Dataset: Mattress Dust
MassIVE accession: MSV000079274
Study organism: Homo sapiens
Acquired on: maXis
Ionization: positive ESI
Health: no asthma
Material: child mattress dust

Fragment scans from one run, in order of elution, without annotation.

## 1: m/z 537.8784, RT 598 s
133.0857, 100; 144.0790, 49; 166.0906, 43; 177.1124, 96; 188.1020, 32; 221.1350, 34; 333.1912, 31; 377.2150, 45; 497.2726, 35; 535.2705, 83

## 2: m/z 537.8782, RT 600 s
133.0851, 69; 144.0775, 37; 177.1143, 100; 221.1352, 39; 311.2946, 41; 333.1905, 57; 421.2486, 41; 535.2768, 44

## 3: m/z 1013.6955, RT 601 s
133.0870, 3; 177.1107, 3; 1009.7411, 3; 1013.6931, 100

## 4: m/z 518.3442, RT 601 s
133.0865, 7; 144.0755, 8; 177.1138, 6; 188.1036, 4; 333.1873, 8; 377.2124, 4; 515.3917, 67; 516.3947, 48; 518.3430, 100

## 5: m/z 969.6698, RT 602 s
133.0835, 2; 966.7122, 3; 969.6687, 100

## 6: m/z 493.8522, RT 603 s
133.0863, 82; 134.0901, 37; 144.0760, 94; 166.0904, 40; 177.1139, 100; 333.1902, 28; 377.2159, 72; 419.2129, 30; 437.2264, 27; 482.2698, 33

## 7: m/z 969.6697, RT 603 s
966.7155, 3; 969.6699, 100

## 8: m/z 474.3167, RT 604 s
133.0867, 11; 377.2151, 9; 471.3652, 29; 472.3699, 26; 474.3150, 100

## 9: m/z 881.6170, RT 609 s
881.6157, 100

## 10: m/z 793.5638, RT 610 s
177.1105, 1; 793.5627, 100

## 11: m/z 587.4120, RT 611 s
280.2581, 5; 587.4103, 100

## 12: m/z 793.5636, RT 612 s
177.1148, 1; 184.0729, 1; 793.5633, 100

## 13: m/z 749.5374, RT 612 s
133.0861, 1; 749.5374, 100

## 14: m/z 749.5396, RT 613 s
134.0925, 1; 184.0741, 1; 746.5974, 1; 749.5393, 100

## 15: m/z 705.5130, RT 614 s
133.0861, 1; 184.0730, 1; 703.4812, 1; 705.5126, 100

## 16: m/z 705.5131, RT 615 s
133.0861, 1; 184.0725, 1; 705.5124, 100

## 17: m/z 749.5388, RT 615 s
184.0756, 2; 749.5382, 100

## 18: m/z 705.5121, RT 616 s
184.0737, 1; 705.5116, 100

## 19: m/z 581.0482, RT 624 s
133.0857, 100; 144.0776, 78; 166.0905, 54; 177.1114, 66; 188.1044, 63; 210.1144, 27; 333.1901, 33; 377.2157, 67; 421.2402, 34; 569.3127, 30

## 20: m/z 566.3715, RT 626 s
133.0866, 100; 144.0790, 77; 166.0899, 62; 177.1131, 61; 188.1023, 30; 221.1366, 49; 264.2683, 91; 333.1879, 39; 377.2129, 54; 507.2700, 30

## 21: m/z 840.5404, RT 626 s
133.0852, 8; 144.0756, 7; 166.0885, 5; 177.1122, 7; 210.1171, 6; 232.1297, 6; 377.2104, 5; 838.0593, 6; 838.5651, 7; 840.5402, 100

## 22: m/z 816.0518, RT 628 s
133.0860, 98; 144.0766, 61; 166.0911, 35; 177.1129, 100; 188.1047, 64; 199.1269, 19; 221.1399, 21; 377.2126, 39; 421.2471, 26; 816.0507, 30

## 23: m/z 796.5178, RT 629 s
133.0863, 6; 144.0777, 6; 166.0909, 6; 177.1134, 5; 188.1037, 4; 221.1383, 3; 232.1300, 2; 333.1905, 2; 421.2420, 2; 796.5151, 100

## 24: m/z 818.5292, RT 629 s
133.0874, 5; 144.0775, 5; 166.0920, 4; 177.1119, 13; 188.1051, 10; 232.1350, 5; 377.2178, 5; 774.5023, 4; 816.5470, 5; 818.5296, 100

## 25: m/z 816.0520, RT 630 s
133.0858, 100; 144.0750, 63; 166.0911, 56; 177.1136, 62; 188.1024, 61; 221.1407, 39; 377.2153, 31; 385.3662, 30; 774.5055, 37; 775.0123, 31

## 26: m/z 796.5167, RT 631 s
133.0842, 7; 144.0765, 7; 166.0903, 6; 177.1127, 4; 188.1033, 4; 210.1181, 3; 333.1890, 3; 377.2141, 5; 421.2418, 3; 796.5162, 100

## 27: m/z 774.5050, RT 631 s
133.0868, 6; 144.0778, 6; 166.0924, 4; 177.1137, 6; 188.1044, 3; 333.1899, 3; 377.2154, 4; 421.2395, 2; 772.0239, 2; 774.5033, 100

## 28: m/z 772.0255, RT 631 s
133.0868, 100; 144.0778, 71; 166.0893, 76; 177.1126, 99; 188.1039, 46; 221.1380, 35; 333.1899, 36; 377.2102, 37; 421.2382, 30; 772.0302, 36

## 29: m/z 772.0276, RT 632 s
133.0865, 100; 144.0783, 59; 166.0912, 82; 177.1132, 73; 188.1035, 46; 210.1164, 29; 221.1391, 28; 333.1914, 23; 377.2134, 39; 772.0219, 22

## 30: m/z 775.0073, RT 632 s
117.0900, 2; 133.0870, 6; 144.0779, 6; 166.0880, 5; 177.1124, 6; 188.1049, 4; 221.1390, 2; 377.2181, 3; 421.2382, 2; 775.0060, 100

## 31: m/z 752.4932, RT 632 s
133.0865, 7; 144.0781, 6; 166.0894, 5; 177.1122, 5; 188.1043, 4; 210.1174, 3; 333.1905, 2; 377.2141, 3; 421.2438, 2; 752.4912, 100

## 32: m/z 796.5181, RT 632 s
133.0873, 6; 144.0757, 7; 166.0896, 12; 177.1154, 8; 377.2274, 5; 752.4905, 14; 752.9863, 7; 753.4893, 5; 794.5370, 7; 796.5168, 100

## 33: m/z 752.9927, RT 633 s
133.0860, 7; 144.0773, 6; 166.0909, 4; 177.1130, 5; 188.1023, 2; 333.1884, 2; 377.2165, 4; 421.2396, 3; 750.0119, 2; 752.9918, 100

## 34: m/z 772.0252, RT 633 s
133.0862, 100; 144.0775, 55; 166.0916, 43; 177.1126, 58; 188.1035, 53; 221.1382, 19; 232.1289, 26; 331.1733, 20; 377.2152, 25; 730.4741, 23

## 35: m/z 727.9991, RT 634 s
133.0860, 100; 144.0766, 90; 166.0915, 49; 177.1130, 83; 188.1032, 48; 210.1174, 27; 232.1298, 26; 333.1901, 27; 377.2166, 27; 421.2395, 26

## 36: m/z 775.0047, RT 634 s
133.0858, 6; 144.0770, 4; 166.0901, 8; 177.1138, 4; 184.0741, 6; 730.9755, 6; 772.5152, 4; 775.0051, 100

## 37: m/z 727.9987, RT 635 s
133.0866, 100; 144.0777, 66; 166.0914, 57; 177.1130, 69; 188.1035, 39; 210.1164, 20; 232.1297, 26; 333.1909, 22; 377.2140, 36; 421.2411, 32

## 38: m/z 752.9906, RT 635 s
133.0857, 6; 144.0783, 11; 166.0923, 8; 177.1129, 4; 221.1396, 3; 232.1304, 3; 333.1892, 2; 336.2563, 2; 421.2428, 3; 752.9897, 100

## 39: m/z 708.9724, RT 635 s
133.0863, 8; 144.0772, 7; 166.0908, 7; 177.1131, 7; 188.1036, 4; 210.1154, 3; 221.1418, 3; 377.2146, 2; 421.2404, 2; 708.9636, 100

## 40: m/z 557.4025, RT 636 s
555.4201, 5; 557.4025, 100

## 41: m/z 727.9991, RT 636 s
133.0859, 100; 144.0775, 48; 166.0890, 60; 177.1134, 71; 188.1027, 23; 210.1147, 22; 221.1384, 21; 333.1857, 21; 377.2157, 35; 421.2383, 22

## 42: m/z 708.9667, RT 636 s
133.0864, 7; 144.0767, 6; 166.0910, 5; 177.1124, 5; 188.1023, 4; 333.1889, 2; 377.2152, 3; 421.2390, 3; 701.3903, 2; 708.9644, 100

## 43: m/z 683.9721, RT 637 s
133.0862, 88; 144.0767, 58; 155.0998, 23; 166.0909, 57; 177.1126, 100; 188.1041, 29; 221.1382, 22; 333.1918, 22; 377.2148, 38; 421.2359, 34

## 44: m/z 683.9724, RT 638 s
133.0866, 100; 144.0766, 74; 166.0902, 51; 177.1117, 89; 188.1027, 29; 210.1165, 21; 221.1384, 28; 333.1895, 19; 377.2135, 32; 421.2411, 28

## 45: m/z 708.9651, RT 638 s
133.0856, 6; 144.0770, 6; 166.0897, 4; 177.1132, 6; 188.1025, 5; 221.1404, 2; 254.1454, 2; 377.2142, 4; 421.2422, 3; 708.9647, 100

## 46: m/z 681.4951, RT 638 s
133.0864, 100; 144.0764, 47; 166.0902, 46; 177.1131, 69; 188.1033, 25; 210.1161, 15; 221.1387, 36; 333.1883, 21; 377.2149, 27; 421.2408, 16

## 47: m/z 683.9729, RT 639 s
133.0863, 100; 144.0773, 51; 166.0903, 47; 177.1126, 71; 188.1041, 29; 210.1166, 23; 221.1387, 27; 333.1897, 24; 377.2128, 38; 421.2404, 24

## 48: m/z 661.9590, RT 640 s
133.0862, 100; 144.0772, 79; 166.0905, 46; 177.1124, 68; 188.1041, 32; 210.1156, 30; 333.1890, 21; 377.2148, 37; 421.2397, 27; 659.4716, 28

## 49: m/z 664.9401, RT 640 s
133.0853, 5; 144.0777, 6; 166.0905, 4; 177.1132, 6; 188.1042, 4; 333.1872, 3; 377.2153, 3; 421.2394, 2; 657.3648, 2; 664.9374, 100

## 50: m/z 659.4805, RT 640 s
102.0679, 13; 133.0859, 100; 144.0773, 66; 166.0903, 51; 177.1129, 54; 188.1048, 29; 221.1378, 29; 333.1895, 22; 377.2125, 21; 421.2419, 16

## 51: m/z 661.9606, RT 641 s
133.0866, 91; 144.0768, 85; 166.0899, 67; 177.1124, 100; 188.1034, 43; 221.1371, 32; 333.1884, 33; 377.2158, 46; 421.2388, 32; 659.4677, 36

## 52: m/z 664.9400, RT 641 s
133.0864, 5; 144.0770, 5; 166.0899, 3; 177.1132, 6; 188.1028, 2; 221.1378, 2; 333.1896, 3; 377.2153, 3; 421.2414, 1; 664.9383, 100

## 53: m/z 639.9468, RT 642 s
133.0863, 100; 144.0769, 75; 166.0892, 45; 177.1128, 85; 188.1037, 32; 210.1172, 19; 221.1412, 20; 333.1857, 24; 377.2157, 38; 421.2387, 28

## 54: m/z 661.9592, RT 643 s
133.0867, 91; 144.0775, 98; 166.0912, 75; 177.1116, 100; 188.1039, 51; 221.1398, 36; 377.2146, 40; 421.2418, 33; 657.3619, 32; 659.4763, 50

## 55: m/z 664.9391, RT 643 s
133.0874, 5; 144.0774, 4; 166.0904, 3; 177.1117, 6; 188.1026, 2; 221.1392, 2; 333.1900, 2; 377.2161, 4; 419.2169, 2; 664.9379, 100

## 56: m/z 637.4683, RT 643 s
133.0864, 100; 144.0773, 67; 166.0902, 41; 177.1128, 77; 188.1028, 19; 221.1405, 35; 232.1317, 17; 333.1874, 18; 377.2138, 34; 421.2410, 20

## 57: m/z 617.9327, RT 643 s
133.0865, 75; 144.0762, 59; 166.0902, 42; 177.1122, 100; 188.1029, 20; 221.1407, 29; 333.1870, 19; 377.2156, 36; 421.2410, 27; 615.4442, 69

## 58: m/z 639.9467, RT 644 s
133.0859, 100; 134.0925, 18; 144.0773, 48; 166.0905, 47; 177.1120, 97; 188.1041, 42; 221.1390, 21; 333.1869, 29; 377.2134, 42; 421.2409, 22

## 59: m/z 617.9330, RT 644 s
133.0860, 100; 144.0772, 81; 166.0903, 48; 177.1125, 91; 188.1047, 31; 333.1862, 40; 377.2138, 41; 421.2411, 27; 613.3385, 24; 615.4406, 27

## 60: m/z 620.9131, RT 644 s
133.0870, 5; 144.0769, 4; 166.0902, 3; 177.1113, 4; 221.1382, 2; 333.1908, 2; 377.2124, 3; 421.2386, 2; 613.3428, 2; 620.9116, 100
